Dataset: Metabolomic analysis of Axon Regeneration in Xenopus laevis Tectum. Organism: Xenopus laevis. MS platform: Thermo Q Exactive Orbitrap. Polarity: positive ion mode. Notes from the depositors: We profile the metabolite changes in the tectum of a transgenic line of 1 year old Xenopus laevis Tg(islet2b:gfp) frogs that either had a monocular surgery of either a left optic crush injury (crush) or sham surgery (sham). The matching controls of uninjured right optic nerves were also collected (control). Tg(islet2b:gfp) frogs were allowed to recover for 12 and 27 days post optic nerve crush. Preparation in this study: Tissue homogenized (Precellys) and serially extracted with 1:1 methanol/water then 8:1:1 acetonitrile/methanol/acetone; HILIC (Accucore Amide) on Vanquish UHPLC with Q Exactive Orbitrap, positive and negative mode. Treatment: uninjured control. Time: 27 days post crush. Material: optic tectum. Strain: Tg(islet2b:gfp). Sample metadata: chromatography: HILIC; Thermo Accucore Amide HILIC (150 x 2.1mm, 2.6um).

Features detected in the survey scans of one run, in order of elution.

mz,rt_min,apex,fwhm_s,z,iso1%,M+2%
331.208,2.59,2.6e5,4,1,23,-
483.247,2.59,2.6e5,4,-,-,-
239.148,2.59,2.6e5,4,-,-,-
516.387,2.59,2.5e5,4,1,35,-
280.299,2.59,2.5e5,4,-,-,-
564.357,2.59,2.5e5,4,-,-,-
215.125,2.59,2.5e5,4,-,-,-
260.236,2.59,2.5e5,4,1,12,-
506.323,2.59,2.5e5,4,1,35,39
195.122,2.59,2.5e5,4,-,-,-
497.234,2.59,2.4e5,4,-,-,-
752.513,2.59,2.4e5,4,1,46,-
527.273,2.59,2.4e5,4,1,28,37
233.078,2.59,2.4e5,4,-,-,-
336.273,2.59,2.3e5,4,-,-,-
158.153,2.59,2.3e5,4,-,-,-
127.123,2.59,2.3e5,4,-,-,-
481.260,2.59,2.2e5,4,1,17,-
388.392,2.59,2.2e5,4,-,-,-
581.364,2.59,2.1e5,4,1,34,-
296.242,2.59,2.1e5,5,-,-,-
254.283,2.59,2.1e5,5,-,-,-
272.294,2.59,2.1e5,5,-,-,-
205.079,2.59,2.0e5,5,-,-,-
729.416,2.59,2.0e5,4,-,-,-
428.335,2.59,2.0e5,4,-,-,-
571.298,2.59,2.0e5,4,-,-,-
251.184,2.59,2.0e5,4,-,-,-
625.390,2.59,1.9e5,4,-,-,-
136.061,2.59,1.9e5,4,-,-,-
460.310,2.59,1.9e5,4,-,-,-
541.260,2.59,1.9e5,4,-,-,-
172.169,2.59,1.9e5,4,-,-,-
71.082,2.59,1.9e5,4,-,-,-
763.376,2.59,1.9e5,4,-,-,-
268.211,2.59,1.8e5,4,-,-,-
228.231,2.59,1.8e5,4,-,-,-
786.474,2.59,1.8e5,4,1,66,-
560.413,2.59,1.8e5,4,1,33,-
434.265,2.59,1.7e5,4,-,-,-
129.138,2.59,1.7e5,5,-,-,-
148.096,2.59,1.7e5,4,-,-,-
121.974,2.59,1.7e5,4,-,-,-
186.185,2.59,1.7e5,4,-,-,-
214.216,2.59,1.7e5,7,-,-,-
90.977,2.59,1.7e5,4,-,-,-
400.304,2.59,1.6e5,4,-,-,-
133.076,2.59,1.6e5,6,-,-,-
222.169,2.59,1.6e5,4,-,-,-
405.259,2.59,1.6e5,4,-,-,-
183.149,2.59,1.6e5,4,-,-,-
576.431,2.59,1.6e5,4,-,-,-
250.200,2.59,1.6e5,4,-,-,-
465.260,2.59,1.6e5,5,-,-,-
188.164,2.59,1.6e5,9,-,-,-
550.349,2.59,1.6e5,4,1,40,-
462.296,2.59,1.6e5,4,-,-,-
242.247,2.59,1.6e5,5,-,-,-
115.123,2.59,1.6e5,4,-,-,-
200.200,2.59,1.6e5,5,-,-,-
144.138,2.59,1.6e5,6,-,-,-
262.252,2.59,1.6e5,4,-,-,-
499.220,2.59,1.6e5,5,-,-,-
608.383,2.59,1.5e5,4,-,-,-
525.286,2.59,1.5e5,4,-,-,-
387.086,2.59,1.5e5,4,-,-,-
165.138,2.59,1.5e5,4,-,-,-
146.980,2.59,1.5e5,4,-,-,-
174.148,2.59,1.4e5,7,-,-,-
615.325,2.59,1.4e5,4,1,16,-
160.133,2.59,1.4e5,4,-,-,-
181.133,2.59,1.4e5,4,-,-,-
255.156,2.59,1.4e5,4,-,-,-
122.096,2.59,1.4e5,4,-,-,-
173.078,2.59,1.4e5,4,-,-,-
334.286,2.59,1.3e5,5,-,-,-
421.315,2.59,1.3e5,6,-,-,-
137.045,2.61,3.2e5,4,-,-,-
182.103,2.61,1.7e5,4,-,-,-
137.045,2.68,2.4e5,5,-,-,-
113.107,2.91,1.4e6,4,1,6,-
282.314,2.91,1.4e6,4,1,19,19
156.138,2.91,1.4e6,4,1,9,-
279.092,2.91,1.2e6,4,1,16,-
388.252,2.91,1.0e6,9,-,-,-
346.309,2.91,9.0e5,4,1,25,-
352.181,2.91,8.9e5,4,1,18,-
432.278,2.91,8.1e5,9,1,20,-
305.156,2.91,7.6e5,4,-,-,-
576.408,2.91,7.0e5,4,1,31,-
263.088,2.91,6.8e5,4,1,20,-
228.268,2.91,6.6e5,4,1,14,-
476.304,2.91,6.5e5,5,1,25,-
298.345,2.91,6.4e5,4,1,21,-
620.434,2.91,6.3e5,4,1,35,8
217.104,2.91,6.3e5,4,1,11,-
87.092,2.91,6.1e5,4,-,-,-
353.144,2.91,6.0e5,5,1,30,-
69.045,2.91,6.0e5,4,-,-,-
326.377,2.91,5.7e5,4,1,26,-
118.086,2.91,5.5e5,4,-,-,-
318.278,2.91,5.5e5,4,1,23,-
261.130,2.91,5.4e5,4,1,13,-
349.182,2.91,5.4e5,4,1,16,-
95.061,2.91,5.2e5,4,-,-,-
296.293,2.91,4.8e5,4,-,-,-
324.150,2.91,4.7e5,4,1,25,-
273.166,2.91,4.5e5,4,1,15,-
153.138,2.91,4.5e5,4,-,-,-
664.460,2.91,4.4e5,4,1,43,9
488.356,2.91,4.4e5,4,1,34,-
314.304,2.91,4.3e5,4,1,17,-
313.320,2.91,4.2e5,4,1,24,-
328.231,2.91,4.1e5,4,1,21,-
520.331,2.91,4.1e5,9,1,21,-
337.239,2.91,4.1e5,4,-,-,-
368.423,2.91,4.0e5,4,1,22,-
270.314,2.91,4.0e5,4,1,19,-
348.325,2.91,3.9e5,4,1,25,-
137.045,2.91,3.7e5,5,-,-,-
393.208,2.91,3.7e5,4,1,16,-
365.156,2.91,3.7e5,4,1,19,-
242.283,2.91,3.7e5,4,1,18,-
81.045,2.91,3.7e5,4,-,-,-
312.288,2.91,3.7e5,4,1,20,-
208.117,2.91,3.5e5,4,-,-,-
203.175,2.91,3.4e5,4,-,-,-
654.395,2.91,3.4e5,4,-,-,-
553.311,2.91,3.3e5,4,1,23,-
123.079,2.91,3.3e5,4,-,-,-
522.317,2.91,3.3e5,4,1,27,28
270.278,2.91,3.2e5,4,1,13,-
708.486,2.91,3.2e5,4,-,-,-
366.291,2.91,3.2e5,4,1,19,37
453.208,2.91,3.1e5,4,-,-,-
597.337,2.91,3.1e5,4,1,42,-
316.211,2.91,3.0e5,4,1,24,-
312.361,2.91,3.0e5,4,1,14,-
409.182,2.91,2.9e5,4,-,-,-
118.122,2.91,2.9e5,4,-,-,-
240.180,2.91,2.9e5,4,-,-,-
308.242,2.91,2.8e5,4,-,-,-
182.103,2.91,2.7e5,4,-,-,-
277.113,2.91,2.7e5,4,1,30,-
132.102,2.91,2.6e5,4,-,-,-
321.129,2.91,2.6e5,4,-,-,-
641.363,2.91,2.6e5,4,1,29,-
338.259,2.91,2.6e5,4,1,25,24
698.421,2.91,2.6e5,4,1,40,-
444.330,2.91,2.6e5,4,1,28,-
493.311,2.91,2.5e5,4,1,39,-
564.356,2.91,2.5e5,4,1,21,-
121.016,2.91,2.4e5,4,-,-,-
372.258,2.91,2.4e5,5,1,19,-
587.272,2.91,2.3e5,4,1,29,45
337.145,2.91,2.3e5,4,1,24,-
116.107,2.91,2.2e5,4,-,-,-
631.298,2.91,2.2e5,4,1,41,26
685.389,2.91,2.1e5,5,1,25,-
340.392,2.91,2.1e5,4,1,23,-
313.197,2.91,2.1e5,4,-,-,-
374.340,2.91,2.1e5,4,1,24,-
242.189,2.91,2.0e5,6,1,20,-
330.314,2.91,1.9e5,5,-,-,-
220.205,2.91,1.9e5,5,1,21,-
478.291,2.91,1.9e5,4,1,38,25
115.123,2.91,1.9e5,4,-,-,-
212.148,2.91,1.9e5,4,-,-,-
144.982,2.91,1.9e5,4,-,-,-
509.285,2.91,1.8e5,4,-,-,-
527.272,2.91,1.8e5,4,1,25,29
277.104,2.91,1.8e5,4,-,-,-
71.082,2.91,1.7e5,4,-,-,-
214.252,2.91,1.7e5,4,-,-,-
127.123,2.91,1.7e5,4,-,-,-
331.207,2.91,1.7e5,4,-,-,-
91.054,2.91,1.7e5,4,-,-,-
481.260,2.91,1.7e5,5,-,-,-
354.408,2.91,1.7e5,4,-,-,-
218.189,2.91,1.7e5,4,-,-,-
497.234,2.91,1.7e5,4,-,-,-
543.246,2.91,1.7e5,5,-,-,-
537.337,2.91,1.6e5,4,1,26,-
611.372,2.91,1.6e5,4,-,-,-
296.242,2.91,1.6e5,4,-,-,-
336.273,2.91,1.6e5,4,-,-,-
302.283,2.91,1.6e5,4,-,-,-
215.125,2.91,1.6e5,4,-,-,-
114.128,2.91,1.6e5,4,-,-,-
742.447,2.91,1.6e5,4,1,44,45
675.324,2.91,1.6e5,4,-,-,-
101.107,2.91,1.6e5,4,-,-,-
608.383,2.91,1.5e5,4,1,28,-
752.513,2.91,1.5e5,4,1,33,-
472.361,2.91,1.5e5,4,-,-,-
342.335,2.91,1.5e5,4,-,-,-
567.346,2.91,1.4e5,4,-,-,-
81.988,2.91,1.4e5,5,-,-,-
158.153,2.91,1.4e5,4,-,-,-
193.133,2.91,1.4e5,4,-,-,-
